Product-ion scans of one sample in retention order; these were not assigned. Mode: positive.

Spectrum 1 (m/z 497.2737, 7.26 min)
	peak 177.1134 / 24
	peak 385.1407 / 44
	peak 441.2097 / 115
	peak 442.2109 / 33
	peak 479.3956 / 59
	peak 494.5648 / 183
	peak 495.2576 / 20
	peak 495.3655 / 27
	peak 495.5701 / 85
	peak 497.2736 / 999

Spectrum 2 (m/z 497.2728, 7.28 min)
	peak 242.2843 / 48
	peak 385.1480 / 100
	peak 441.2089 / 141
	peak 442.2313 / 41
	peak 494.5674 / 539
	peak 495.2630 / 86
	peak 495.3102 / 41
	peak 495.3473 / 47
	peak 495.5709 / 219
	peak 497.2744 / 999

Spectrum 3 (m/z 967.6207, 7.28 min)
	peak 133.1011 / 51
	peak 203.1240 / 69
	peak 483.3814 / 51
	peak 615.4264 / 59
	peak 921.6104 / 121
	peak 922.6081 / 85
	peak 963.5833 / 67
	peak 963.6396 / 101
	peak 964.6611 / 70
	peak 967.6179 / 999

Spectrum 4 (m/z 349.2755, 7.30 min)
	peak 89.0624 / 244
	peak 95.0880 / 72
	peak 123.0815 / 145
	peak 153.1252 / 82
	peak 179.1369 / 162
	peak 215.1800 / 72
	peak 293.2082 / 122
	peak 296.2432 / 82
	peak 347.2572 / 199
	peak 349.2711 / 999

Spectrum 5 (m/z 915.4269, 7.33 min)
	peak 179.0684 / 37
	peak 259.0347 / 49
	peak 315.0975 / 109
	peak 471.1815 / 20
	peak 499.2457 / 26
	peak 527.2415 / 46
	peak 545.2479 / 37
	peak 601.3115 / 999
	peak 602.3164 / 325
	peak 603.3184 / 58

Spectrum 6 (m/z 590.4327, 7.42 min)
	peak 117.0898 / 776
	peak 175.1334 / 822
	peak 445.2015 / 394
	peak 446.2078 / 384
	peak 447.2196 / 677
	peak 460.2290 / 595
	peak 461.2351 / 696
	peak 505.2245 / 631
	peak 533.2593 / 999
	peak 534.2652 / 259

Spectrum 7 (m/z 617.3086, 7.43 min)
	peak 259.0351 / 58
	peak 269.1369 / 123
	peak 315.0987 / 189
	peak 331.0919 / 40
	peak 401.2871 / 52
	peak 561.2368 / 78
	peak 613.9214 / 48
	peak 614.4106 / 72
	peak 615.4564 / 43
	peak 617.3063 / 999

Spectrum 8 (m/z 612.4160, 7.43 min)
	peak 244.1625 / 70
	peak 269.1363 / 46
	peak 291.2108 / 51
	peak 315.1032 / 48
	peak 389.1657 / 56
	peak 595.3248 / 82
	peak 596.3433 / 56
	peak 609.4069 / 46
	peak 610.4442 / 61
	peak 612.4141 / 999

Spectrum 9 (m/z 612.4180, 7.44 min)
	peak 99.0089 / 53
	peak 186.1288 / 78
	peak 259.0319 / 38
	peak 302.2139 / 46
	peak 315.1033 / 94
	peak 608.8672 / 65
	peak 609.3285 / 56
	peak 609.4043 / 55
	peak 610.4424 / 41
	peak 612.4171 / 999

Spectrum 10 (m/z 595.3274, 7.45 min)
	peak 89.0244 / 68
	peak 175.1344 / 96
	peak 180.9904 / 235
	peak 445.2001 / 71
	peak 460.2291 / 118
	peak 505.2384 / 88
	peak 521.2401 / 93
	peak 533.2458 / 120
	peak 534.2543 / 79
	peak 593.2786 / 999

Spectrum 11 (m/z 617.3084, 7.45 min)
	peak 89.0609 / 40
	peak 179.0665 / 63
	peak 269.1375 / 89
	peak 315.0933 / 80
	peak 331.0878 / 45
	peak 389.1727 / 42
	peak 599.4185 / 49
	peak 613.9211 / 93
	peak 615.4355 / 88
	peak 617.3063 / 999

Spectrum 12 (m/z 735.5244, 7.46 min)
	peak 85.1024 / 34
	peak 365.1396 / 50
	peak 574.4826 / 40
	peak 729.4544 / 43
	peak 731.5577 / 42
	peak 732.4511 / 80
	peak 732.5201 / 45
	peak 733.4559 / 32
	peak 733.5052 / 116
	peak 735.5233 / 999

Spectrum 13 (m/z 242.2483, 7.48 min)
	peak 84.0811 / 66
	peak 105.0360 / 64
	peak 166.9825 / 41
	peak 187.1201 / 45
	peak 190.9658 / 41
	peak 223.1296 / 52
	peak 224.2304 / 37
	peak 225.2449 / 37
	peak 237.9426 / 36
	peak 242.2511 / 999

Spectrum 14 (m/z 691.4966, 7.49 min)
	peak 337.1016 / 83
	peak 355.2580 / 36
	peak 521.3499 / 34
	peak 683.4555 / 47
	peak 688.4186 / 37
	peak 688.4719 / 50
	peak 689.3542 / 42
	peak 689.4443 / 63
	peak 689.5836 / 41
	peak 691.4956 / 999

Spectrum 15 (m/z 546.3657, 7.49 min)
	peak 177.0556 / 293
	peak 179.0713 / 180
	peak 207.0638 / 186
	peak 223.0611 / 283
	peak 241.0725 / 192
	peak 251.0568 / 754
	peak 325.1293 / 399
	peak 381.1898 / 999
	peak 382.1945 / 161
	peak 455.2620 / 412

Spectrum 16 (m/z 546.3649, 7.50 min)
	peak 177.0549 / 526
	peak 179.0695 / 252
	peak 223.0601 / 773
	peak 251.0558 / 755
	peak 269.0661 / 209
	peak 307.1174 / 203
	peak 325.1275 / 562
	peak 381.1918 / 999
	peak 382.1984 / 211
	peak 455.2639 / 431

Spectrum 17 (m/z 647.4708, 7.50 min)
	peak 118.0866 / 24
	peak 231.2101 / 20
	peak 250.1147 / 23
	peak 337.1051 / 307
	peak 338.1010 / 21
	peak 401.2869 / 23
	peak 641.4069 / 28
	peak 641.9021 / 18
	peak 645.4623 / 34
	peak 647.4730 / 999

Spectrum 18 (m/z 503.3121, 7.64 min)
	peak 227.1249 / 92
	peak 243.0445 / 89
	peak 245.1373 / 104
	peak 309.2821 / 211
	peak 313.2787 / 140
	peak 314.2774 / 82
	peak 373.1708 / 227
	peak 429.2395 / 212
	peak 501.3607 / 104
	peak 503.3136 / 999

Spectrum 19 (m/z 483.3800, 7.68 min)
	peak 125.0984 / 23
	peak 481.2971 / 85
	peak 481.3530 / 999
	peak 483.3776 / 892

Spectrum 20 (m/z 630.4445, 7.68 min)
	peak 115.0760 / 362
	peak 117.0925 / 999
	peak 175.1311 / 483
	peak 186.1257 / 491
	peak 215.1450 / 472
	peak 233.1718 / 521
	peak 447.2965 / 288
	peak 619.3892 / 672
	peak 619.8912 / 354
	peak 621.4081 / 310

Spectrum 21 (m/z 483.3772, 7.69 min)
	peak 83.0855 / 28
	peak 93.0717 / 21
	peak 175.1304 / 25
	peak 207.0998 / 21
	peak 325.2709 / 23
	peak 444.3610 / 21
	peak 481.2122 / 23
	peak 481.2616 / 39
	peak 481.3583 / 450
	peak 483.3780 / 999

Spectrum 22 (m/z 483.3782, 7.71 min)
	peak 85.0296 / 35
	peak 85.1032 / 18
	peak 97.1012 / 24
	peak 125.0944 / 42
	peak 171.1253 / 18
	peak 480.3629 / 21
	peak 481.1732 / 20
	peak 481.2657 / 17
	peak 481.3609 / 240
	peak 483.3779 / 999

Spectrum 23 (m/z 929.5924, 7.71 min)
	peak 323.0870 / 70
	peak 357.2586 / 84
	peak 411.1480 / 61
	peak 471.3371 / 69
	peak 489.3421 / 126
	peak 515.3561 / 62
	peak 533.3676 / 185
	peak 577.3871 / 133
	peak 927.5930 / 109
	peak 929.5905 / 999

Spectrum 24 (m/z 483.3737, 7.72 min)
	peak 89.0639 / 18
	peak 151.1215 / 21
	peak 171.1007 / 26
	peak 173.1250 / 17
	peak 227.1273 / 22
	peak 396.3551 / 17
	peak 441.3478 / 17
	peak 481.2791 / 18
	peak 481.3649 / 342
	peak 483.3778 / 999

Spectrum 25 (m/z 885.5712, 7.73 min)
	peak 401.2949 / 71
	peak 411.1454 / 78
	peak 445.3183 / 114
	peak 471.3241 / 67
	peak 489.3416 / 127
	peak 490.3535 / 57
	peak 533.3652 / 117
	peak 534.3705 / 64
	peak 864.5881 / 58
	peak 885.5706 / 999

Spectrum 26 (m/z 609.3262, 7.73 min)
	peak 85.1047 / 93
	peak 133.0867 / 85
	peak 309.2707 / 90
	peak 367.1144 / 81
	peak 497.2004 / 83
	peak 533.3602 / 118
	peak 553.2652 / 128
	peak 597.8863 / 198
	peak 605.9085 / 101
	peak 609.3306 / 999

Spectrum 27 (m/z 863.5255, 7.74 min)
	peak 357.2798 / 36
	peak 445.3146 / 36
	peak 551.3245 / 227
	peak 552.3228 / 62
	peak 859.5720 / 27
	peak 859.6340 / 36
	peak 860.5220 / 42
	peak 860.6039 / 27
	peak 861.5921 / 32
	peak 863.5262 / 999

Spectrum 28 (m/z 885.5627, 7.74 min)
	peak 279.0554 / 55
	peak 323.0847 / 98
	peak 367.1115 / 76
	peak 427.2991 / 62
	peak 445.3083 / 72
	peak 471.3303 / 59
	peak 489.3338 / 113
	peak 533.3647 / 141
	peak 882.5518 / 57
	peak 885.5706 / 999

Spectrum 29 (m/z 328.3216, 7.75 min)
	peak 97.0989 / 139
	peak 275.2761 / 72
	peak 286.3095 / 137
	peak 291.0713 / 70
	peak 299.2580 / 139
	peak 310.3134 / 153
	peak 311.3146 / 99
	peak 326.1497 / 86
	peak 326.2016 / 470
	peak 328.3191 / 999

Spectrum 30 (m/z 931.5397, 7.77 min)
	peak 323.0843 / 48
	peak 401.2906 / 126
	peak 445.3083 / 49
	peak 471.3311 / 64
	peak 489.3388 / 147
	peak 533.3718 / 168
	peak 577.3994 / 50
	peak 653.2997 / 99
	peak 929.5903 / 999
	peak 931.5375 / 953

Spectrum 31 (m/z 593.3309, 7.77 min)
	peak 310.3130 / 92
	peak 357.2618 / 74
	peak 411.1471 / 70
	peak 537.2653 / 130
	peak 566.3329 / 67
	peak 590.4404 / 82
	peak 590.9359 / 95
	peak 591.3226 / 74
	peak 591.4075 / 105
	peak 593.3324 / 999

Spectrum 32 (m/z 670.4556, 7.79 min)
	peak 117.0908 / 181
	peak 175.1322 / 111
	peak 186.1237 / 70
	peak 365.1357 / 69
	peak 667.4496 / 107
	peak 667.5099 / 235
	peak 667.9800 / 74
	peak 668.4738 / 99
	peak 668.5226 / 257
	peak 670.4585 / 999

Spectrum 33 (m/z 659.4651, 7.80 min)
	peak 81.0318 / 268
	peak 117.0922 / 999
	peak 175.1331 / 701
	peak 186.1241 / 823
	peak 215.1463 / 816
	peak 233.1765 / 515
	peak 244.1646 / 406
	peak 273.1873 / 918
	peak 389.2500 / 271
	peak 643.4595 / 413

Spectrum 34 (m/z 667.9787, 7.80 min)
	peak 117.0889 / 138
	peak 186.1217 / 126
	peak 325.1932 / 203
	peak 357.2603 / 218
	peak 401.2956 / 174
	peak 447.2951 / 119
	peak 663.4199 / 133
	peak 665.4347 / 999
	peak 666.4487 / 320
	peak 667.9866 / 190

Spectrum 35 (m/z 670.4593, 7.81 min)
	peak 117.0905 / 101
	peak 175.1342 / 51
	peak 233.1767 / 82
	peak 659.4656 / 61
	peak 659.9821 / 64
	peak 667.4705 / 72
	peak 667.5179 / 81
	peak 667.9764 / 120
	peak 668.4835 / 132
	peak 670.4587 / 999

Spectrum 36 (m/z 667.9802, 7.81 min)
	peak 117.0920 / 142
	peak 175.1300 / 172
	peak 186.1229 / 168
	peak 244.1635 / 148
	peak 357.2597 / 274
	peak 365.1360 / 119
	peak 389.2609 / 95
	peak 665.4340 / 999
	peak 666.4420 / 403
	peak 667.9826 / 462

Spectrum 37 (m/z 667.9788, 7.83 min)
	peak 117.0900 / 257
	peak 175.1319 / 195
	peak 215.1420 / 125
	peak 233.1706 / 151
	peak 244.1679 / 352
	peak 357.2580 / 309
	peak 389.2583 / 151
	peak 665.4399 / 999
	peak 666.4376 / 370
	peak 667.9849 / 230

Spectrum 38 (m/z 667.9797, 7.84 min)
	peak 117.0904 / 350
	peak 175.1314 / 180
	peak 186.1220 / 202
	peak 215.1430 / 173
	peak 244.1628 / 192
	peak 357.2630 / 221
	peak 659.4534 / 257
	peak 665.4373 / 999
	peak 666.4407 / 364
	peak 667.9792 / 480

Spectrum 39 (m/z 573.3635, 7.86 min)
	peak 165.0192 / 169
	peak 167.0338 / 109
	peak 183.0305 / 223
	peak 211.0232 / 181
	peak 257.0291 / 999
	peak 258.0344 / 112
	peak 313.0951 / 187
	peak 369.1510 / 181
	peak 443.2274 / 141
	peak 499.2931 / 102

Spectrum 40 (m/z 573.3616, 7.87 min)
	peak 139.0386 / 129
	peak 165.0183 / 349
	peak 183.0300 / 236
	peak 211.0228 / 125
	peak 257.0288 / 999
	peak 258.0280 / 137
	peak 313.0977 / 310
	peak 369.1505 / 219
	peak 443.2249 / 147
	peak 499.2887 / 142

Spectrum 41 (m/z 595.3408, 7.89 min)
	peak 310.3104 / 58
	peak 391.2049 / 43
	peak 491.2609 / 46
	peak 537.2786 / 85
	peak 575.4635 / 46
	peak 593.3316 / 999
	peak 593.4135 / 53
	peak 593.4917 / 53
	peak 593.5986 / 47
	peak 595.3416 / 621

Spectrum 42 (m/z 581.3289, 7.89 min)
	peak 177.0188 / 260
	peak 229.1391 / 145
	peak 236.2428 / 142
	peak 282.2764 / 118
	peak 301.2200 / 133
	peak 313.2494 / 170
	peak 381.1574 / 121
	peak 578.3806 / 118
	peak 579.4037 / 232
	peak 581.3330 / 999

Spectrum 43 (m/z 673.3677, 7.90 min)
	peak 407.2047 / 263
	peak 408.2064 / 57
	peak 617.2962 / 78
	peak 669.4521 / 57
	peak 669.9540 / 213
	peak 670.3985 / 51
	peak 670.4535 / 629
	peak 670.9548 / 379
	peak 671.4631 / 154
	peak 673.3665 / 999

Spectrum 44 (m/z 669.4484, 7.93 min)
	peak 115.0705 / 83
	peak 135.1177 / 76
	peak 185.1193 / 79
	peak 313.2325 / 98
	peak 665.4435 / 88
	peak 666.4438 / 174
	peak 666.9649 / 160
	peak 667.4547 / 194
	peak 667.5101 / 136
	peak 669.4543 / 999

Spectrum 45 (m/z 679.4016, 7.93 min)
	peak 101.0968 / 103
	peak 117.0890 / 147
	peak 293.2043 / 84
	peak 337.1018 / 227
	peak 365.1354 / 559
	peak 366.1381 / 139
	peak 670.9407 / 82
	peak 677.4081 / 113
	peak 677.4779 / 91
	peak 679.4048 / 999

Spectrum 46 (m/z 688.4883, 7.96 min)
	peak 85.1030 / 311
	peak 117.0918 / 999
	peak 157.1050 / 282
	peak 175.1324 / 460
	peak 197.0104 / 288
	peak 215.1426 / 349
	peak 244.1640 / 330
	peak 479.2620 / 399
	peak 685.4721 / 311
	peak 688.4862 / 517

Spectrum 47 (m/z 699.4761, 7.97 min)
	peak 175.1322 / 39
	peak 215.1452 / 40
	peak 273.1889 / 41
	peak 302.2146 / 74
	peak 696.5421 / 35
	peak 697.0049 / 128
	peak 697.0942 / 40
	peak 697.4588 / 49
	peak 697.4984 / 114
	peak 699.4771 / 999

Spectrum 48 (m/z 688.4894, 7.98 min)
	peak 117.0924 / 999
	peak 175.1329 / 878
	peak 176.1360 / 345
	peak 186.1271 / 407
	peak 215.0161 / 306
	peak 233.1745 / 329
	peak 244.1643 / 529
	peak 291.2195 / 317
	peak 479.2656 / 506
	peak 497.2717 / 333

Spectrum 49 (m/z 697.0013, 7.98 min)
	peak 115.0744 / 340
	peak 117.0907 / 646
	peak 157.1024 / 360
	peak 175.1326 / 829
	peak 215.1512 / 462
	peak 233.1770 / 401
	peak 505.3453 / 435
	peak 679.4417 / 421
	peak 693.4504 / 408
	peak 696.9979 / 999

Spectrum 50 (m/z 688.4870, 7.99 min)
	peak 117.0904 / 999
	peak 175.1310 / 592
	peak 186.1262 / 574
	peak 215.1465 / 349
	peak 233.1717 / 476
	peak 244.1686 / 280
	peak 447.2918 / 275
	peak 479.2615 / 275
	peak 685.4919 / 319
	peak 688.4868 / 326

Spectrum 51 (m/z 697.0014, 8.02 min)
	peak 117.0904 / 692
	peak 175.1333 / 346
	peak 186.1268 / 433
	peak 233.1719 / 464
	peak 244.1692 / 559
	peak 273.1868 / 543
	peak 291.2185 / 358
	peak 447.2863 / 393
	peak 694.5372 / 405
	peak 696.9980 / 999

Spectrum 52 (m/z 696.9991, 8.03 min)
	peak 117.0905 / 872
	peak 157.1033 / 332
	peak 175.1332 / 459
	peak 233.1774 / 465
	peak 331.2079 / 317
	peak 389.2578 / 465
	peak 447.2946 / 567
	peak 621.4212 / 374
	peak 688.4817 / 377
	peak 696.9998 / 999

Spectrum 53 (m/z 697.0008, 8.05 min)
	peak 101.0951 / 391
	peak 117.0945 / 190
	peak 175.1324 / 313
	peak 215.1432 / 210
	peak 244.1614 / 272
	peak 273.1820 / 295
	peak 311.2993 / 238
	peak 389.2547 / 336
	peak 688.9944 / 224
	peak 697.0014 / 999

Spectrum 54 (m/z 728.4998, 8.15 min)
	peak 117.0914 / 108
	peak 186.1192 / 93
	peak 233.1742 / 102
	peak 244.1627 / 89
	peak 302.2164 / 81
	peak 724.9692 / 137
	peak 725.4188 / 74
	peak 726.0241 / 108
	peak 726.5341 / 112
	peak 728.4991 / 999

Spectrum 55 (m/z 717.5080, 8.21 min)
	peak 117.0900 / 999
	peak 175.1328 / 470
	peak 186.1251 / 518
	peak 215.1467 / 525
	peak 233.1780 / 268
	peak 244.1682 / 565
	peak 273.1862 / 411
	peak 447.2903 / 335
	peak 563.3745 / 337
	peak 621.4214 / 258

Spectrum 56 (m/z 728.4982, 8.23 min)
	peak 175.1344 / 44
	peak 186.1250 / 30
	peak 447.2978 / 35
	peak 505.3355 / 50
	peak 563.3808 / 34
	peak 717.5115 / 51
	peak 724.9747 / 32
	peak 726.0205 / 131
	peak 726.5244 / 107
	peak 728.4999 / 999

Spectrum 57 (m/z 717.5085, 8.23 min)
	peak 117.0910 / 999
	peak 175.1334 / 661
	peak 186.1252 / 409
	peak 215.1442 / 384
	peak 244.1649 / 632
	peak 273.1871 / 372
	peak 291.2172 / 367
	peak 389.2525 / 531
	peak 447.2908 / 372
	peak 505.3338 / 397

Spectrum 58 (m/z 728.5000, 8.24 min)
	peak 117.0908 / 52
	peak 215.1458 / 32
	peak 233.1754 / 31
	peak 273.1889 / 54
	peak 505.3363 / 35
	peak 621.4226 / 36
	peak 724.9754 / 46
	peak 726.0209 / 147
	peak 726.5236 / 64
	peak 728.4991 / 999

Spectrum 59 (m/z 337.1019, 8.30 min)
	peak 83.0832 / 7
	peak 97.1009 / 8
	peak 100.0769 / 8
	peak 111.1181 / 8
	peak 125.0951 / 7
	peak 128.1065 / 11
	peak 163.1511 / 8
	peak 226.2100 / 10
	peak 321.3203 / 18
	peak 337.1049 / 999

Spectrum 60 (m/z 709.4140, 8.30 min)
	peak 115.0731 / 37
	peak 117.0917 / 74
	peak 175.1317 / 63
	peak 337.1118 / 38
	peak 365.1360 / 164
	peak 579.2770 / 41
	peak 653.3565 / 80
	peak 706.4905 / 48
	peak 707.4030 / 334
	peak 709.4129 / 999

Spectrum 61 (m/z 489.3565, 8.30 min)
	peak 155.1814 / 91
	peak 173.0971 / 68
	peak 175.1364 / 82
	peak 231.1030 / 75
	peak 233.0959 / 145
	peak 233.1161 / 150
	peak 249.0744 / 70
	peak 475.3309 / 73
	peak 487.3657 / 385
	peak 489.3538 / 999

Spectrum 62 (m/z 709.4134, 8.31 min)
	peak 337.1037 / 38
	peak 365.1365 / 34
	peak 366.1347 / 23
	peak 579.2785 / 26
	peak 651.3369 / 32
	peak 653.3492 / 48
	peak 706.4670 / 20
	peak 706.9780 / 19
	peak 707.3986 / 409
	peak 709.4138 / 999

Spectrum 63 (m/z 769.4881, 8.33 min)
	peak 307.2234 / 21
	peak 335.2585 / 22
	peak 337.1057 / 42
	peak 491.2073 / 16
	peak 491.2623 / 108
	peak 492.2629 / 36
	peak 519.2929 / 38
	peak 520.2967 / 23
	peak 767.5085 / 35
	peak 769.4885 / 999

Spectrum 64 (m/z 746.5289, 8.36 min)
	peak 99.0793 / 382
	peak 117.0904 / 980
	peak 175.1293 / 535
	peak 186.1241 / 999
	peak 215.1455 / 407
	peak 233.1751 / 474
	peak 244.1670 / 614
	peak 273.1868 / 699
	peak 389.2522 / 294
	peak 744.8405 / 594

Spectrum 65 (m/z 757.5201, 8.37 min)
	peak 117.0906 / 42
	peak 175.1334 / 33
	peak 233.1735 / 42
	peak 331.2332 / 31
	peak 447.2886 / 33
	peak 563.3824 / 31
	peak 746.5303 / 30
	peak 755.0424 / 166
	peak 755.5430 / 136
	peak 757.5201 / 999

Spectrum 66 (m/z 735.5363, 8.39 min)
	peak 108.0864 / 392
	peak 115.0740 / 268
	peak 117.0914 / 999
	peak 175.1327 / 983
	peak 204.1528 / 380
	peak 233.1775 / 616
	peak 262.1989 / 314
	peak 291.2182 / 364
	peak 570.4783 / 380
	peak 733.5435 / 305

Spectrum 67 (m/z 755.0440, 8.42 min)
	peak 117.0914 / 349
	peak 175.1322 / 234
	peak 186.1220 / 269
	peak 244.1663 / 205
	peak 273.1875 / 269
	peak 505.3329 / 179
	peak 563.3802 / 208
	peak 621.4177 / 233
	peak 679.4579 / 247
	peak 755.0461 / 999

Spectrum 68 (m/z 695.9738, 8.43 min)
	peak 87.0433 / 999
	peak 117.0905 / 101
	peak 175.1326 / 146
	peak 258.1620 / 94
	peak 287.1831 / 92
	peak 675.4565 / 144
	peak 692.4938 / 146
	peak 693.4995 / 787
	peak 693.5790 / 102
	peak 695.9734 / 638

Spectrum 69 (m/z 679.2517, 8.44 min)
	peak 87.0432 / 212
	peak 117.0916 / 134
	peak 175.1334 / 166
	peak 337.1023 / 869
	peak 338.1048 / 157
	peak 365.1358 / 999
	peak 366.1356 / 335
	peak 677.4154 / 105
	peak 677.4374 / 113
	peak 677.4777 / 125

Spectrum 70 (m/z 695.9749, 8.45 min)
	peak 81.0285 / 82
	peak 87.0446 / 685
	peak 145.0852 / 189
	peak 200.1262 / 91
	peak 203.1283 / 143
	peak 227.0884 / 81
	peak 229.1447 / 154
	peak 258.1622 / 91
	peak 693.4941 / 384
	peak 695.9755 / 999

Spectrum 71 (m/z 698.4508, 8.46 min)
	peak 81.0307 / 49
	peak 87.0441 / 211
	peak 101.0946 / 36
	peak 203.1135 / 35
	peak 258.1647 / 42
	peak 695.4691 / 42
	peak 695.9741 / 319
	peak 696.4191 / 36
	peak 696.4747 / 425
	peak 698.4537 / 999

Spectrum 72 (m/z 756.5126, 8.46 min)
	peak 99.0800 / 86
	peak 117.0893 / 88
	peak 175.1336 / 74
	peak 215.1508 / 70
	peak 302.2110 / 109
	peak 447.2941 / 78
	peak 679.4571 / 72
	peak 754.0358 / 171
	peak 754.5326 / 98
	peak 756.5140 / 999

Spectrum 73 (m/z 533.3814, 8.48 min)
	peak 248.0971 / 30
	peak 249.1122 / 37
	peak 273.1477 / 29
	peak 281.2968 / 36
	peak 282.2808 / 48
	peak 299.3016 / 40
	peak 465.3606 / 32
	peak 516.4760 / 34
	peak 531.3588 / 148
	peak 533.3810 / 999

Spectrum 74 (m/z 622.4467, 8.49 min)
	peak 205.0758 / 23
	peak 247.1208 / 30
	peak 522.3915 / 22
	peak 619.3226 / 24
	peak 619.3833 / 51
	peak 619.4460 / 59
	peak 619.4850 / 63
	peak 619.5275 / 49
	peak 620.3748 / 39
	peak 622.4427 / 999

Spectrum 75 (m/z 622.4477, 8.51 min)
	peak 310.3141 / 40
	peak 335.1700 / 42
	peak 365.1384 / 41
	peak 592.4034 / 37
	peak 619.4127 / 96
	peak 619.5184 / 79
	peak 620.3782 / 69
	peak 620.4498 / 128
	peak 620.4979 / 53
	peak 622.4495 / 999

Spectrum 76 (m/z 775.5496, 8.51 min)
	peak 115.0774 / 196
	peak 117.0906 / 999
	peak 175.1338 / 406
	peak 186.1252 / 278
	peak 215.1471 / 304
	peak 233.1713 / 455
	peak 244.1651 / 320
	peak 302.2094 / 210
	peak 563.3762 / 207
	peak 773.5444 / 180

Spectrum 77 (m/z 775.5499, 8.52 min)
	peak 117.0911 / 999
	peak 175.1333 / 996
	peak 184.0734 / 275
	peak 186.1237 / 433
	peak 215.1489 / 355
	peak 233.1733 / 474
	peak 244.1653 / 290
	peak 302.2123 / 333
	peak 389.2559 / 365
	peak 447.2978 / 440

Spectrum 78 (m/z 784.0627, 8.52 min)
	peak 117.0906 / 228
	peak 260.2413 / 254
	peak 588.5356 / 259
	peak 750.5844 / 219
	peak 751.5925 / 190
	peak 780.4547 / 349
	peak 781.5260 / 218
	peak 781.5796 / 244
	peak 782.0912 / 203
	peak 784.0658 / 999

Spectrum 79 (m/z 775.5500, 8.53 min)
	peak 81.0316 / 299
	peak 117.0909 / 999
	peak 175.1338 / 616
	peak 186.1248 / 426
	peak 215.1445 / 561
	peak 233.1771 / 436
	peak 244.1688 / 585
	peak 273.1873 / 308
	peak 621.4263 / 276
	peak 737.5007 / 340

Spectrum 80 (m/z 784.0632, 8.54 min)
	peak 117.0895 / 233
	peak 244.1680 / 233
	peak 260.2387 / 252
	peak 389.2541 / 268
	peak 447.2970 / 219
	peak 588.5327 / 314
	peak 750.5845 / 241
	peak 780.4674 / 311
	peak 781.5842 / 223
	peak 784.0659 / 999

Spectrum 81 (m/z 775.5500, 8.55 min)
	peak 117.0917 / 999
	peak 175.1322 / 694
	peak 215.1442 / 511
	peak 233.1735 / 456
	peak 244.1682 / 702
	peak 273.1871 / 610
	peak 447.2967 / 440
	peak 505.3353 / 354
	peak 563.3802 / 487
	peak 679.4628 / 357

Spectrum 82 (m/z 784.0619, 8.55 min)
	peak 117.0908 / 274
	peak 215.1434 / 165
	peak 244.1646 / 221
	peak 273.1851 / 182
	peak 389.2513 / 169
	peak 447.2994 / 229
	peak 505.3387 / 162
	peak 737.4982 / 255
	peak 781.5773 / 255
	peak 784.0626 / 999

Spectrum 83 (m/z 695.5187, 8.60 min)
	peak 87.0443 / 196
	peak 101.0725 / 91
	peak 115.0742 / 63
	peak 159.1159 / 64
	peak 355.2772 / 65
	peak 692.4641 / 78
	peak 692.5282 / 119
	peak 693.3966 / 83
	peak 693.4988 / 539
	peak 695.5268 / 999

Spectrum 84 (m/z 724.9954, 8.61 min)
	peak 87.0443 / 830
	peak 99.0816 / 235
	peak 117.0920 / 836
	peak 137.1111 / 210
	peak 175.1316 / 357
	peak 204.1518 / 150
	peak 233.1725 / 218
	peak 704.4579 / 189
	peak 722.5126 / 290
	peak 724.9952 / 999

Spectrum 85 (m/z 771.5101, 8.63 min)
	peak 115.0745 / 307
	peak 117.0920 / 534
	peak 175.1336 / 438
	peak 186.1225 / 283
	peak 215.1469 / 308
	peak 273.1875 / 324
	peak 447.2962 / 250
	peak 505.3364 / 248
	peak 563.3781 / 285
	peak 771.5153 / 999

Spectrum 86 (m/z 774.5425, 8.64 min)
	peak 115.0742 / 384
	peak 117.0917 / 331
	peak 175.1337 / 286
	peak 244.1648 / 348
	peak 273.1884 / 366
	peak 447.2908 / 255
	peak 679.4592 / 258
	peak 771.5152 / 999
	peak 772.0156 / 598
	peak 772.5121 / 375

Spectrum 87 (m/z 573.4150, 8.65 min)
	peak 261.1257 / 101
	peak 283.2555 / 193
	peak 317.1734 / 999
	peak 318.1784 / 356
	peak 337.1020 / 198
	peak 338.1057 / 114
	peak 365.1441 / 191
	peak 570.4455 / 99
	peak 571.4509 / 185
	peak 573.4087 / 997

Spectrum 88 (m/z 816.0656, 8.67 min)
	peak 117.0913 / 130
	peak 365.1358 / 100
	peak 447.2862 / 59
	peak 812.6019 / 54
	peak 813.0919 / 134
	peak 813.5122 / 56
	peak 813.5853 / 370
	peak 814.0777 / 127
	peak 814.5428 / 103
	peak 816.0679 / 999

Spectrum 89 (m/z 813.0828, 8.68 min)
	peak 233.1752 / 215
	peak 365.1340 / 309
	peak 447.2924 / 178
	peak 679.4619 / 164
	peak 809.4745 / 999
	peak 809.5912 / 175
	peak 810.4683 / 568
	peak 810.6182 / 295
	peak 811.5063 / 182
	peak 813.0847 / 737

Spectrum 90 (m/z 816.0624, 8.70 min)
	peak 99.0800 / 38
	peak 175.1331 / 52
	peak 233.1786 / 27
	peak 355.0263 / 36
	peak 447.2982 / 33
	peak 563.3779 / 31
	peak 813.0870 / 144
	peak 813.5875 / 140
	peak 814.0874 / 90
	peak 816.0622 / 999

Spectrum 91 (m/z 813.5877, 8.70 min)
	peak 117.0906 / 381
	peak 175.1338 / 221
	peak 273.1868 / 159
	peak 355.0314 / 159
	peak 447.2925 / 187
	peak 497.3165 / 190
	peak 804.5723 / 181
	peak 809.4537 / 205
	peak 810.6096 / 178
	peak 813.5871 / 999

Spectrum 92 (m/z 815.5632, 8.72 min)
	peak 117.0924 / 39
	peak 175.1332 / 24
	peak 233.1740 / 28
	peak 355.0300 / 49
	peak 389.2571 / 26
	peak 447.2886 / 26
	peak 505.3397 / 37
	peak 813.0834 / 124
	peak 813.5886 / 140
	peak 815.5639 / 999

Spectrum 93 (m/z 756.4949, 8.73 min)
	peak 81.0321 / 46
	peak 87.0441 / 176
	peak 200.1234 / 49
	peak 229.1442 / 46
	peak 337.1064 / 61
	peak 733.4913 / 45
	peak 733.9906 / 47
	peak 754.0163 / 252
	peak 754.5249 / 240
	peak 756.4957 / 999

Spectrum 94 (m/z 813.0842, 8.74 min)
	peak 117.0906 / 143
	peak 186.1240 / 116
	peak 447.2928 / 182
	peak 505.3333 / 138
	peak 563.3770 / 181
	peak 621.4191 / 135
	peak 679.4557 / 120
	peak 737.4991 / 131
	peak 805.0771 / 108
	peak 813.0851 / 999

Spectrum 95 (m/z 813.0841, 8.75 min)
	peak 117.0928 / 148
	peak 175.1333 / 146
	peak 233.1753 / 113
	peak 273.1874 / 114
	peak 389.2534 / 121
	peak 505.3342 / 170
	peak 621.4175 / 136
	peak 679.4609 / 156
	peak 810.6083 / 143
	peak 813.0860 / 999

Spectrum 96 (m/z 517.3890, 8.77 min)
	peak 92.8727 / 20
	peak 113.0566 / 26
	peak 149.1343 / 25
	peak 189.0945 / 23
	peak 195.1442 / 30
	peak 233.1145 / 497
	peak 234.1182 / 27
	peak 235.1313 / 199
	peak 515.3573 / 201
	peak 517.3866 / 999

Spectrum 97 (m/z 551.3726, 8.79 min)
	peak 101.0701 / 66
	peak 135.1173 / 94
	peak 244.1676 / 69
	peak 265.1482 / 141
	peak 282.2808 / 89
	peak 302.2032 / 89
	peak 389.2499 / 82
	peak 447.2903 / 107
	peak 549.4205 / 76
	peak 551.3693 / 999

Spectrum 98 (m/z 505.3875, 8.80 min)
	peak 165.1272 / 24
	peak 181.0881 / 21
	peak 242.8554 / 27
	peak 330.1137 / 29
	peak 365.1351 / 48
	peak 502.3442 / 41
	peak 503.2805 / 131
	peak 503.3562 / 21
	peak 503.5183 / 22
	peak 505.3866 / 999

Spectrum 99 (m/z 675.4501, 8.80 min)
	peak 206.1405 / 106
	peak 337.1031 / 642
	peak 357.2842 / 95
	peak 365.1377 / 999
	peak 366.1382 / 166
	peak 652.4533 / 67
	peak 671.4794 / 58
	peak 672.9721 / 77
	peak 673.4640 / 394
	peak 675.4497 / 589

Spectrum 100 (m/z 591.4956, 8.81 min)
	peak 310.3119 / 967
	peak 313.2752 / 999
	peak 327.3391 / 659
	peak 335.2578 / 679
	peak 336.2622 / 487
	peak 573.4819 / 634
	peak 588.5546 / 442
	peak 589.3810 / 589
	peak 589.4277 / 461
	peak 589.4525 / 538

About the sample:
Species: Homo sapiens
MS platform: maXis
Preparation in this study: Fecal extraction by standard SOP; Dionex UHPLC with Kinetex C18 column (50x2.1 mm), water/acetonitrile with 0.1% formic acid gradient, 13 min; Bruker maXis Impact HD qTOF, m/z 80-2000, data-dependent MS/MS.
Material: feces
Data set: Danone fermentation study
